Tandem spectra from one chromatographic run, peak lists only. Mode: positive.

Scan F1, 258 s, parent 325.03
{85.0291(3)  124.9378(3)  142.9483(36)  145.0473(100)  146.0505(1)  149.0237(1)  203.0528(35)  205.0685(8)  206.0461(1)}

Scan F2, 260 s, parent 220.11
{70.0659(2)  104.1076(1)  116.0710(3)  117.0427(5)  118.0867(1)  133.0374(16)  146.0690(16)  160.0847(2)  161.0917(3)  176.1160(5)  203.0528(100)  205.1585(1)}

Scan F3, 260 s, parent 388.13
{146.9724(2)  205.0685(100)  206.0460(32)  206.0717(14)  207.0501(2)  207.0728(5)  208.0418(1)}

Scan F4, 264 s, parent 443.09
{70.0659(2)  80.9485(100)  82.9456(51)  130.0865(7)  142.9483(3)  164.9302(22)  203.0153(1)  203.0528(4)  205.0685(79)  206.0460(7)  206.0718(5)  222.0201(1)  244.8966(5)  262.9071(2)  263.0272(2)  263.0742(1)}

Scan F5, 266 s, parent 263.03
{80.9486(81)  82.9456(40)  83.0223(2)  86.0325(1)  98.9847(5)  118.0866(9)  139.0391(3)  142.9482(6)  146.0926(2)  164.9302(38)  172.0495(4)  203.0528(100)  204.0562(2)  205.0685(58)  206.0460(16)  206.0720(3)  244.8965(2)  245.0746(1)}

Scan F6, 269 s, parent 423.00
{80.9486(3)  82.9455(1)  124.9378(4)  142.9483(100)  203.0154(1)  203.0529(3)  205.0685(31)  205.9876(1)  206.0460(16)  206.0720(2)  243.0118(1)  243.0593(1)  244.0795(4)  245.0747(3)  301.1415(2)  325.0137(1)  365.1056(8)}

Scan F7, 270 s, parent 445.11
{61.0405(4)  73.0476(8)  80.9486(60)  82.9456(49)  91.0580(7)  142.9483(18)  149.0450(5)  164.9302(57)  167.0557(3)  203.0530(3)  205.0685(100)  206.0460(42)  206.0718(9)  244.8966(15)  262.9071(6)  324.9865(2)  341.0179(3)  359.0284(10)}

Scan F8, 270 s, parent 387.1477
{205.0685(100)  206.0460(20)  206.0717(13)  207.0727(3)}

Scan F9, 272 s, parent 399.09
{96.9225(6)  142.9482(24)  158.9221(5)  180.9041(88)  184.0643(6)  198.9854(5)  203.0528(100)  204.0560(8)  205.0685(26)  206.0459(8)  217.0686(5)  219.0268(36)  219.0478(53)  219.0840(10)  222.0201(15)  270.9971(5)  282.8527(9)  301.1012(5)}

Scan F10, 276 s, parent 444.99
{61.0405(8)  73.0476(17)  80.9486(59)  82.9456(57)  91.0581(16)  142.9483(34)  149.0452(14)  164.9303(91)  167.0558(8)  203.0532(5)  205.0686(100)  206.0461(54)  206.0720(10)  244.8968(22)  262.9072(12)  324.9861(4)  341.0179(7)  359.0287(24)}

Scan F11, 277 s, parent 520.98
{70.0659(3)  73.0475(2)  124.9378(4)  130.0865(12)  142.9483(100)  149.0451(3)  158.9222(23)  160.9204(2)  180.9043(2)  205.0685(40)  206.0460(17)  206.0721(2)  222.0200(2)  281.0516(2)  299.0620(4)  300.0610(3)  325.0270(2)  326.0047(2)}

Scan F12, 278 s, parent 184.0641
{57.0344(2)  61.0292(4)  69.0343(49)  70.0376(3)  71.0499(2)  81.0342(2)  83.0498(11)  85.0291(9)  86.0971(2)  87.0447(5)  99.0446(8)  103.0395(2)  104.1075(60)  105.1108(2)  111.0445(8)  129.0548(7)  147.0653(7)  184.0640(100)}

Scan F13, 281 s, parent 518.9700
{73.0475(2)  91.0580(2)  124.9376(4)  130.0864(1)  142.9482(100)  149.0451(4)  158.9221(11)  164.9300(2)  167.0557(3)  180.9041(3)  203.0528(4)  205.0684(3)  206.0459(2)  221.0426(1)  222.0195(1)  281.0512(4)  299.0618(11)  344.9768(3)}

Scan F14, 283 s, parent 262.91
{69.0343(4)  80.9485(91)  82.9455(79)  85.0290(18)  86.0324(17)  97.0289(5)  98.0323(8)  98.9847(78)  100.9889(9)  118.0865(4)  128.0425(8)  139.0390(10)  142.9481(20)  146.0531(4)  164.9301(100)  203.0527(51)  205.0684(58)  244.8964(7)}

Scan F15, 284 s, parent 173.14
{67.0551(18)  70.0659(10)  81.0706(8)  95.0861(19)  100.1126(38)  109.0653(7)  109.1017(34)  113.0602(7)  113.1078(21)  114.0918(52)  115.0870(10)  127.0757(7)  128.1437(23)  137.0599(8)  137.0963(6)  155.1068(9)  156.1134(47)  173.1399(100)}

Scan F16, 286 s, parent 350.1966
{70.0659(44)  74.0971(28)  109.0652(3)  116.0709(100)  117.0742(4)  152.0318(4)  157.1013(2)  161.0961(2)  170.0424(5)  171.1168(3)  175.1118(6)  177.0912(2)  189.1275(7)  199.1116(2)  203.0526(6)  205.0684(4)  217.1224(6)  350.1957(7)}

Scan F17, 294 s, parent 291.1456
{74.0972(5)  84.0451(5)  102.0555(100)  102.0667(21)  125.0824(7)  126.0665(82)  129.0186(12)  130.0501(14)  130.0866(7)  131.0493(14)  144.0769(35)  147.0288(4)  148.0759(4)  157.0134(5)  205.0685(7)  206.0459(8)  273.1348(17)  291.1451(26)}

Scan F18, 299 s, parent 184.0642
{57.0344(3)  61.0292(7)  69.0343(76)  70.0376(6)  71.0499(4)  81.0342(3)  83.0498(19)  85.0291(14)  87.0447(8)  99.0446(12)  103.0395(3)  104.1075(62)  105.0340(3)  111.0445(12)  129.0549(11)  147.0653(12)  166.0501(4)  184.0640(100)}

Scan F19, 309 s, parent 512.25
{70.0659(63)  116.0710(100)  117.0743(7)  171.1169(7)  175.1120(16)  184.0641(9)  187.1121(12)  189.1276(16)  199.1120(23)  215.1069(10)  217.1226(25)  232.1183(6)  242.1025(32)  245.0747(5)  260.1130(29)  350.1965(8)  476.2292(30)  477.2331(9)}

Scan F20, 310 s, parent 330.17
{70.0659(68)  105.0703(22)  116.0710(49)  117.0704(14)  131.0858(7)  145.1013(5)  158.0727(5)  159.0806(33)  159.1170(37)  169.1013(29)  173.0966(5)  187.1119(58)  188.1152(8)  197.0963(8)  209.1049(7)  215.1069(100)  216.1102(13)  330.1697(9)}

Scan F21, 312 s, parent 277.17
{74.0972(1)  87.0083(2)  105.0187(5)  111.0081(2)  115.0394(10)  129.0185(12)  131.0494(10)  133.0497(9)  139.0027(3)  157.0136(2)  157.0497(100)  158.0530(7)  185.0447(2)  200.1072(4)  243.1131(3)  259.1555(2)  260.1395(1)  277.1663(6)}

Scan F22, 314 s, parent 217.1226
{69.0707(100)  72.0815(19)  85.0291(31)  86.0607(14)  87.0447(13)  89.0603(18)  104.0711(26)  111.1172(89)  113.0601(33)  143.0858(12)  157.1014(12)  161.0963(11)  171.1169(30)  188.0834(19)  189.0919(19)  189.1275(28)  199.1118(24)  217.1224(66)}

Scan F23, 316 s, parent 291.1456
{86.0972(4)  102.0555(100)  102.0667(22)  103.0588(3)  125.0826(7)  126.0665(83)  127.0699(3)  130.0502(4)  131.0495(12)  132.1022(3)  144.0770(35)  148.0759(4)  162.0875(4)  193.1227(3)  221.1175(3)  255.1244(5)  273.1349(16)  291.1454(27)}

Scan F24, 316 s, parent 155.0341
{67.0550(1)  81.0706(1)  95.0861(2)  108.0449(1)  109.0289(10)  109.1016(2)  127.0392(45)  128.0425(2)  136.0396(3)  137.0234(100)  138.0266(6)  155.0340(7)}

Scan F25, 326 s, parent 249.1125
{118.0781(26)  133.1015(10)  150.0677(22)  158.9616(7)  160.1249(15)  161.0963(100)  175.1120(9)  176.1200(8)  179.1069(9)  185.0961(8)  186.1127(18)  189.0912(57)  203.1068(56)  204.1233(14)  207.1018(16)  231.1019(60)  232.1055(7)  249.1124(10)}

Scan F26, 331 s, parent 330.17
{70.0660(100)  91.0549(17)  105.0704(20)  116.0711(50)  117.0704(11)  131.0859(6)  145.1014(9)  149.0237(8)  159.0808(28)  159.1171(36)  169.1015(23)  187.1121(59)  188.1154(6)  197.0965(7)  209.1050(13)  215.1070(88)  216.1104(13)  330.1700(11)}

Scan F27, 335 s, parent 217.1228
{61.0405(7)  69.0707(100)  71.0864(6)  72.0816(6)  73.0656(7)  83.0862(6)  85.0291(8)  89.0604(18)  111.1173(96)  113.0602(6)  129.0702(7)  129.1277(9)  171.1171(12)  188.0836(10)  189.0920(10)  189.1277(11)  199.1121(10)  217.1226(29)}

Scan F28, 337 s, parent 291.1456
{74.0972(12)  102.0555(100)  102.0667(21)  125.0825(6)  126.0666(81)  131.0495(11)  144.0770(34)  148.0758(5)  151.1122(4)  162.0873(5)  205.0686(12)  206.0462(9)  206.0720(4)  219.1750(5)  221.1178(5)  255.1243(5)  273.1350(16)  291.1452(28)}

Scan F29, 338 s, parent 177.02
{59.0500(8)  96.9616(3)  101.0603(3)  113.0602(3)  114.9720(3)  125.0600(2)  128.9511(12)  131.0858(3)  135.9456(6)  141.0549(4)  143.0705(4)  149.0236(100)  150.0269(6)  158.9616(3)  159.0808(4)  159.1171(2)  159.9461(3)  177.0162(4)}

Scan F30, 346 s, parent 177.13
{59.0500(8)  96.9615(3)  101.0602(3)  107.9509(2)  113.0601(3)  114.9719(3)  125.0600(3)  128.9510(12)  131.0857(3)  135.9455(6)  143.0704(6)  149.0235(100)  150.0268(10)  158.9615(3)  159.0807(4)  159.1169(2)  159.9459(4)  177.1275(24)}

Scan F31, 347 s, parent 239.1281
{57.0708(4)  59.0500(37)  61.0405(11)  74.0972(6)  81.0706(5)  89.0604(8)  91.0548(15)  95.0861(6)  102.1283(25)  105.0340(90)  106.0373(5)  109.1016(4)  119.0859(5)  133.0861(4)  149.0598(4)  163.0755(100)  164.0789(9)  195.1229(7)}

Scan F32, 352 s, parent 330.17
{70.0659(100)  91.0549(77)  98.9847(14)  105.0704(22)  116.0710(47)  117.0704(12)  131.0858(6)  145.1014(8)  149.0235(39)  159.0807(28)  159.1170(36)  169.1014(24)  187.1120(62)  197.0964(8)  209.1049(12)  215.1069(94)  216.1103(11)  330.1699(10)}

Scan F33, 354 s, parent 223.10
{59.0500(1)  60.0452(2)  60.0816(10)  61.0405(15)  74.0972(1)  85.0291(2)  97.0290(2)  119.0495(2)  123.0444(3)  144.0657(3)  147.0442(3)  149.0235(100)  150.0268(6)  165.0548(13)  177.0548(19)  178.0581(2)}

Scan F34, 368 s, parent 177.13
{59.0500(9)  90.9483(2)  96.9615(4)  101.0602(4)  107.9509(3)  113.9641(2)  114.9719(4)  128.9510(16)  131.0857(3)  135.9455(8)  143.0704(2)  149.0235(100)  150.0268(9)  158.9615(4)  159.0807(4)  159.1169(2)  159.9459(7)  177.1275(24)}

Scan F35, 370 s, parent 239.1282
{59.0500(33)  61.0405(6)  81.0706(6)  89.0604(7)  90.9483(4)  91.0549(17)  95.0861(6)  105.0340(89)  106.0373(5)  109.1017(5)  119.0859(7)  149.0599(4)  149.9724(6)  163.0755(100)  164.0789(7)  175.9769(4)  195.1230(4)  221.0850(4)}

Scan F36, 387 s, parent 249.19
{61.0405(4)  74.0972(3)  81.0706(4)  118.0781(34)  123.0446(3)  128.9509(3)  133.1015(8)  137.0600(4)  150.0678(25)  160.1249(21)  161.0963(100)  162.0995(7)  176.1199(12)  177.9675(6)  189.0912(17)  203.1069(17)  207.1017(5)  231.1018(20)}

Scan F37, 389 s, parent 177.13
{59.0500(8)  90.9483(2)  96.9615(3)  101.0603(4)  107.9510(3)  113.9642(2)  114.9719(4)  128.9511(14)  131.0858(3)  135.9456(7)  146.9615(2)  149.0235(100)  150.0268(10)  158.9616(4)  159.0807(3)  159.1170(3)  159.9460(8)  177.1276(26)}

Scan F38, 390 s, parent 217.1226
{57.0708(4)  61.0405(5)  69.0707(100)  71.0863(6)  73.0656(5)  83.0862(5)  89.0604(17)  95.0861(5)  111.1173(93)  112.1206(5)  129.0702(8)  129.1277(9)  171.1171(4)  188.0835(5)  189.0919(7)  189.1275(5)  199.1121(4)  217.1226(14)}

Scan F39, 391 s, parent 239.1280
{59.0500(35)  61.0405(4)  81.0706(4)  89.0604(6)  90.9484(5)  91.0549(15)  95.0861(5)  105.0340(88)  106.0374(5)  109.1016(4)  119.0860(5)  133.9776(4)  149.9725(7)  163.0755(100)  164.0790(8)  167.9830(4)  195.1232(4)  221.0848(4)}

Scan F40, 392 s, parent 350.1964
{70.0659(48)  71.0693(2)  74.0972(43)  109.0653(2)  116.0710(100)  117.0744(4)  119.0859(2)  147.0809(2)  157.1013(2)  161.0963(2)  171.1170(3)  175.1120(8)  177.0911(3)  189.1277(9)  199.1121(2)  217.1227(9)  235.1332(2)  350.1965(6)}

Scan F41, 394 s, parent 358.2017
{57.0708(22)  69.0707(14)  71.0863(25)  81.0706(17)  83.0862(12)  85.1019(9)  87.0448(22)  91.0549(100)  92.0582(9)  95.0861(22)  97.1017(11)  109.1016(14)  115.0394(35)  121.1016(9)  135.1170(9)  149.0235(76)  173.1327(10)  205.0687(13)}

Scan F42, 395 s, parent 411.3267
{57.0708(16)  69.0707(100)  81.0706(27)  83.0863(39)  93.0705(10)  95.0862(19)  107.0861(20)  109.1018(17)  116.0710(10)  133.1014(11)  145.1015(16)  147.1170(12)  175.1119(10)  251.1797(11)  269.1903(19)  287.2007(11)  393.3159(15)  411.3267(41)}

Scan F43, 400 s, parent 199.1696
{69.0343(20)  69.0706(100)  74.0972(15)  81.0705(5)  83.0498(6)  83.0862(11)  85.0290(10)  97.1017(6)  99.0446(6)  111.0445(6)  111.1172(73)  121.1015(6)  129.0548(7)  137.0234(17)  147.0653(13)  155.0340(13)  163.1482(7)  165.0759(8)}

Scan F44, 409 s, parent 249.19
{61.0404(4)  81.0706(4)  118.0781(35)  123.0444(4)  133.1014(10)  150.0677(25)  160.1249(19)  161.0963(100)  162.0995(8)  175.1120(4)  176.1200(11)  177.9675(6)  177.9927(4)  189.0911(22)  203.1069(21)  207.1018(6)  231.1018(28)  232.1051(4)}

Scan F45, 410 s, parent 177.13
{59.0500(8)  90.9483(2)  96.9615(3)  101.0602(3)  107.9509(3)  113.9641(2)  114.9719(4)  128.9510(14)  131.0857(3)  135.9455(8)  146.9613(2)  149.0234(100)  150.0268(9)  158.9615(4)  159.0806(3)  159.1169(2)  159.9459(7)  177.1275(24)}

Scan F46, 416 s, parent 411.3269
{57.0707(13)  69.0706(100)  81.0706(21)  83.0862(36)  93.0704(10)  95.0862(17)  107.0860(21)  109.1017(11)  121.1015(8)  133.1014(8)  135.1171(9)  145.1012(10)  147.1169(8)  159.1171(12)  269.1898(12)  287.2006(12)  393.3155(16)  411.3265(37)}

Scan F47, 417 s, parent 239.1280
{59.0500(30)  81.0706(5)  89.0604(6)  90.9483(4)  91.0549(16)  95.0862(6)  105.0340(89)  106.0373(5)  109.1016(4)  119.0859(6)  133.9776(4)  149.0599(4)  149.9724(6)  163.0755(100)  164.0790(8)  167.9830(3)  195.1231(3)  221.0847(4)}

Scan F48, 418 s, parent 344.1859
{74.0972(4)  98.9848(4)  101.0239(32)  105.0341(11)  119.0342(4)  119.0860(55)  120.0893(4)  131.0858(21)  145.1014(8)  163.0755(16)  164.0790(4)  172.0884(6)  173.0965(21)  173.1328(100)  174.1361(11)  201.1277(58)  202.1311(8)  327.0782(6)}

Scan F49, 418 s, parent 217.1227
{57.0708(4)  61.0405(5)  69.0707(100)  71.0863(6)  73.0656(6)  83.0863(6)  85.1019(4)  89.0604(18)  95.0862(4)  111.1173(92)  112.1206(4)  129.0702(7)  129.1277(10)  188.0835(5)  189.0918(5)  189.1277(4)  199.1120(4)  217.1227(11)}

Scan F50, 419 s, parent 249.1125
{59.0501(4)  61.0405(4)  81.0707(4)  118.0781(32)  128.9510(4)  133.1014(8)  150.0677(27)  158.9617(5)  160.1249(22)  161.0963(100)  162.0996(6)  175.1118(4)  176.1200(9)  177.9672(8)  189.0913(19)  203.1069(17)  207.1020(5)  231.1019(20)}

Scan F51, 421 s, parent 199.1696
{69.0344(17)  69.0707(100)  74.0973(16)  81.0707(6)  83.0863(11)  85.0291(7)  95.0862(5)  97.1018(6)  107.0861(6)  111.1174(75)  112.1207(6)  121.1016(6)  129.0550(6)  137.0236(11)  147.0655(10)  155.0341(8)  163.1484(7)  165.0761(6)}

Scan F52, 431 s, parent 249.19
{59.0500(4)  61.0405(5)  118.0781(33)  128.9511(5)  133.1014(9)  150.0677(26)  158.9614(5)  160.1249(19)  161.0963(100)  162.0995(12)  176.1200(10)  177.9673(9)  179.1070(4)  189.0912(21)  203.1069(22)  207.1020(7)  231.1018(26)  232.1053(4)}

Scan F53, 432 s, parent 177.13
{59.0500(8)  90.9483(2)  96.9615(4)  101.0603(3)  107.9509(3)  113.9641(2)  114.9719(5)  128.9510(17)  131.0858(3)  135.9455(9)  146.9614(1)  149.0235(100)  150.0268(10)  158.9615(4)  159.0806(3)  159.1169(2)  159.9460(7)  177.1276(25)}

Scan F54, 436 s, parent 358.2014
{57.0708(15)  67.0551(6)  69.0707(9)  71.0864(14)  74.0973(7)  81.0707(12)  83.0864(13)  85.1019(8)  87.0448(22)  91.0549(100)  95.0862(17)  97.1018(9)  109.1018(10)  115.0395(39)  119.0861(6)  121.1014(7)  149.0236(73)  173.1329(7)}

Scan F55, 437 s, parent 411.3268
{57.0708(13)  69.0707(100)  81.0706(27)  83.0863(34)  95.0862(20)  107.0861(24)  109.1017(10)  119.0859(9)  121.1016(9)  133.1015(9)  135.1171(9)  145.1014(12)  159.1169(11)  173.0963(9)  269.1902(16)  287.2011(10)  393.3156(16)  411.3269(38)}

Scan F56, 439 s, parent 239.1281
{57.0708(3)  59.0501(37)  81.0706(5)  89.0604(7)  90.9484(5)  91.0549(15)  95.0862(6)  105.0340(97)  106.0374(6)  109.1017(5)  119.0860(7)  133.0861(3)  149.0600(3)  149.9725(6)  163.0756(100)  164.0790(9)  195.1230(6)  221.0849(5)}

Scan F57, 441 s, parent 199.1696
{69.0344(13)  69.0707(100)  70.0741(4)  74.0972(14)  81.0706(5)  83.0863(11)  85.0292(5)  93.0706(4)  95.0862(5)  97.1018(5)  107.0861(5)  111.1173(71)  112.1206(5)  121.1016(6)  129.0550(5)  147.0654(8)  163.1484(7)  165.0761(5)}

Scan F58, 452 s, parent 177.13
{59.0501(9)  90.9484(2)  96.9616(4)  101.0603(3)  107.9510(3)  113.9642(2)  114.9720(4)  128.9511(16)  131.0858(3)  135.9456(8)  146.9615(2)  149.0236(100)  150.0269(10)  158.9617(4)  159.0808(3)  159.1171(3)  159.9461(7)  177.1277(24)}

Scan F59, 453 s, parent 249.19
{59.0501(4)  61.0406(4)  71.0864(4)  118.0782(33)  133.1015(9)  150.0678(24)  160.1250(21)  161.0964(100)  162.0997(8)  175.1121(5)  176.1201(10)  177.9674(9)  177.9923(5)  189.0914(17)  203.1071(20)  207.1021(5)  231.1019(20)  232.1058(4)}

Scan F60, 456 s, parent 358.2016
{57.0707(13)  69.0707(9)  71.0863(15)  74.0972(10)  81.0706(11)  83.0862(9)  87.0447(23)  91.0548(100)  92.0582(7)  95.0861(16)  97.1016(8)  109.1017(8)  115.0394(42)  121.1015(7)  149.0235(79)  173.1324(8)  180.8881(7)  201.1278(11)}

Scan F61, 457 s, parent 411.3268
{57.0708(13)  69.0707(100)  81.0706(23)  83.0863(32)  93.0706(8)  95.0862(18)  107.0860(22)  109.1017(10)  119.0862(8)  121.1015(8)  135.1172(8)  145.1012(11)  147.1169(11)  251.1800(11)  269.1903(16)  287.2009(11)  393.3156(12)  411.3267(41)}

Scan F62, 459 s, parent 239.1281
{59.0500(34)  81.0706(5)  89.0603(7)  90.9483(5)  91.0549(16)  95.0861(6)  105.0340(95)  106.0374(5)  109.1016(5)  119.0859(6)  133.9774(4)  149.0600(4)  149.9724(6)  163.0755(100)  164.0788(8)  167.9831(4)  195.1230(4)  221.0846(4)}

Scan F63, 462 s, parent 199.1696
{69.0343(11)  69.0707(100)  74.0972(15)  81.0706(5)  83.0863(11)  85.0291(5)  93.0705(5)  95.0862(6)  97.1018(5)  100.0763(5)  107.0861(6)  111.1173(74)  112.1207(5)  121.1016(7)  129.0549(4)  147.0654(6)  163.1484(8)  199.1697(5)}

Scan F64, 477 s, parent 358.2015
{57.0708(14)  67.0551(8)  69.0708(10)  71.0864(13)  81.0706(12)  83.0863(10)  85.1019(7)  87.0448(24)  91.0549(100)  95.0862(16)  97.1018(11)  109.1017(10)  115.0395(35)  121.1016(8)  135.1172(7)  149.0236(65)  173.1328(6)  341.3053(6)}

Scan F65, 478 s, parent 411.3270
{57.0707(14)  69.0707(100)  81.0705(23)  83.0862(35)  93.0704(11)  95.0861(23)  107.0860(25)  109.1015(13)  119.0859(12)  121.1016(10)  145.1015(13)  147.1169(12)  159.1171(9)  251.1797(9)  269.1900(16)  287.2010(9)  393.3148(12)  411.3265(41)}

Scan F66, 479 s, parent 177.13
{59.0501(8)  90.9484(2)  96.9616(4)  101.0603(3)  107.9510(3)  113.9642(2)  114.9720(4)  128.9511(15)  131.0858(3)  135.9456(8)  146.9616(2)  149.0236(100)  150.0269(9)  158.9616(4)  159.0808(4)  159.1170(2)  159.9461(8)  177.1277(25)}

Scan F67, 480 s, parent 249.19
{74.0972(4)  81.0706(4)  95.0862(4)  118.0781(35)  123.0445(4)  133.1015(8)  150.0677(25)  160.1248(20)  161.0962(100)  162.0996(8)  175.1120(5)  176.1198(11)  177.9673(7)  185.0964(4)  189.0912(21)  203.1068(22)  207.1018(6)  231.1018(27)}

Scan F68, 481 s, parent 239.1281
{59.0500(34)  81.0706(4)  89.0604(8)  90.9483(4)  91.0549(15)  95.0862(6)  105.0340(94)  106.0374(4)  109.1016(5)  119.0859(6)  133.0862(4)  149.0600(4)  149.9724(6)  163.0755(100)  164.0789(8)  167.9831(4)  195.1230(4)  221.0848(5)}

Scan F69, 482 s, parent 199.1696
{69.0343(10)  69.0707(100)  74.0972(16)  81.0706(6)  83.0863(11)  85.0291(4)  93.0705(4)  95.0862(6)  97.1018(5)  100.0763(5)  107.0861(5)  111.1173(73)  112.1207(5)  121.1016(6)  147.0655(5)  163.1483(7)  181.1590(4)  199.1699(5)}

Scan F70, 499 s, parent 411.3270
{57.0708(11)  67.0551(17)  69.0707(100)  81.0707(26)  83.0863(34)  93.0705(10)  95.0862(30)  107.0861(20)  109.1018(32)  119.0859(11)  121.1016(10)  131.0858(10)  133.1015(12)  147.1171(11)  251.1800(11)  269.1904(15)  393.3165(12)  411.3268(34)}

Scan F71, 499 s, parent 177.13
{59.0500(8)  90.9483(2)  96.9616(4)  101.0603(3)  107.9509(3)  113.9641(2)  114.9720(5)  128.9511(18)  131.0858(3)  135.9456(10)  146.9616(2)  149.0236(100)  150.0269(9)  158.9616(5)  159.0807(3)  159.1170(2)  159.9461(8)  177.1277(25)}

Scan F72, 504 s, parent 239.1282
{59.0500(32)  81.0706(4)  89.0604(6)  90.9483(4)  91.0549(13)  95.0862(5)  105.0340(86)  106.0373(4)  109.1017(5)  119.0859(5)  133.9775(4)  149.0599(4)  149.9724(7)  163.0755(100)  164.0790(8)  167.9830(4)  195.1231(4)  221.0846(4)}

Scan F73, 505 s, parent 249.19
{59.0501(4)  61.0405(4)  81.0707(4)  118.0782(33)  133.1015(9)  150.0679(28)  158.9616(4)  160.1250(23)  161.0964(100)  162.0996(6)  175.1119(4)  176.1201(9)  177.9675(8)  177.9924(4)  189.0914(17)  203.1070(13)  207.1019(4)  231.1021(18)}

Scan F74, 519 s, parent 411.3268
{57.0708(12)  69.0707(100)  81.0706(21)  83.0862(32)  93.0705(8)  95.0861(16)  107.0860(20)  109.1017(9)  121.1016(11)  133.1013(10)  145.1014(12)  147.1170(8)  159.1172(8)  251.1798(11)  269.1899(11)  287.2007(10)  393.3156(11)  411.3266(34)}

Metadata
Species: Aspergillus aculeatus
Acquired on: Q Exactive
Project: FAC-MS A terreus
Keywords: FAC-MS
